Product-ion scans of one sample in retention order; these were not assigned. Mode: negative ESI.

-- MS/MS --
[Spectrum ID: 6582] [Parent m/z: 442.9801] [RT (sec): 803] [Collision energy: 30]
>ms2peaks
59.0138/272
61.9883/158
174.9924/160
201.0254/97
202.9874/578
217.0029/999
218.0064/104
219.9774/120
359.0148/78
360.9763/210

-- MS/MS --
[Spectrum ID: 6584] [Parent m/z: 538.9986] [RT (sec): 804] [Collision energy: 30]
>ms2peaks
59.0137/285
61.9883/203
174.9924/78
217.0028/999
218.0062/74
374.9922/431
375.9954/62
477.3260/32

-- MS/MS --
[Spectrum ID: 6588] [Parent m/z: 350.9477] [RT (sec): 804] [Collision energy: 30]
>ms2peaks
59.0137/65
61.9883/97
150.9480/77
187.0098/125
192.9584/999
193.9618/46
194.9554/105
201.0253/74
252.9156/157
270.9260/232

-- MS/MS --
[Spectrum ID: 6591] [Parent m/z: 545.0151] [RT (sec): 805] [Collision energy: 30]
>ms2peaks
59.0137/135
61.9883/206
141.0168/41
154.9473/63
174.9926/47
217.0028/999
218.0064/71
220.9964/31
299.0059/162

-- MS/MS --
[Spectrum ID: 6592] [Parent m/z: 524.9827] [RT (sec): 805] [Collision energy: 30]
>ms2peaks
59.0137/200
61.9883/185
174.9924/125
202.9873/509
217.0029/999
218.0064/91
219.9776/67
359.0150/89
360.9762/274
374.9922/157

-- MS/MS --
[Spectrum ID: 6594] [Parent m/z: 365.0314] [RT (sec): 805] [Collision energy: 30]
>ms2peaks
59.0138/371
61.9883/123
174.9924/91
201.0255/999
202.0271/212
202.9874/489
203.0219/78
217.0029/411
220.9960/50
283.2641/56

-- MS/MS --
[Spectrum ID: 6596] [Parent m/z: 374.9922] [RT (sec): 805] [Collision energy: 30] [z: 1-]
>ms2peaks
59.0138/238
174.9924/193
217.0029/999
218.0064/75
374.9919/37

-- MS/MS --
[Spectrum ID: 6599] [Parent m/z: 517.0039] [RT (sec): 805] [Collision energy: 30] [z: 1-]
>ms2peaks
59.0137/169
61.9883/114
174.9923/90
192.9585/86
194.9557/58
201.0252/65
217.0028/999
218.0061/63
270.9263/67
374.9921/267

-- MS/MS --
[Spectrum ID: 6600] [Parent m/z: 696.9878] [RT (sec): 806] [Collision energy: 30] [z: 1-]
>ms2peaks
59.0137/96
61.9883/124
141.0168/47
174.9924/48
217.0028/999
218.0062/57
374.9922/535
375.9960/71
532.9811/130

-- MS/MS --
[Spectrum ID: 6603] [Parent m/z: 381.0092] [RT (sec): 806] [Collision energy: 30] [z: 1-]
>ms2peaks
59.0137/166
61.9883/42
174.9923/114
217.0028/999
218.0062/80

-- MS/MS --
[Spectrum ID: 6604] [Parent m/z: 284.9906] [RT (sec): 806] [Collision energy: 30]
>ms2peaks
59.0138/999
61.9882/97
160.9770/104
174.9924/370
201.0254/897
202.0272/388
202.9874/977
203.0223/366
217.0030/342
283.2644/619

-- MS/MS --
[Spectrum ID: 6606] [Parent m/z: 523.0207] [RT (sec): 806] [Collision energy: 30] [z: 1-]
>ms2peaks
59.0137/167
61.9883/158
174.9924/76
201.0255/151
202.9873/160
217.0029/999
359.0147/229
360.0163/56
360.9765/91
374.9925/55

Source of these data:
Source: Homo sapiens
Acquired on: Thermo Q Exactive Orbitrap
Sample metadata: clinical group: treatment-resistant depression; material: blood serum; treatment: placebo; chromatography: Reversed phase; ACQUITY UPLC BEH C18 (50 x 2.1 mm, 1.7 µm); sample source: Blood serum
Dataset: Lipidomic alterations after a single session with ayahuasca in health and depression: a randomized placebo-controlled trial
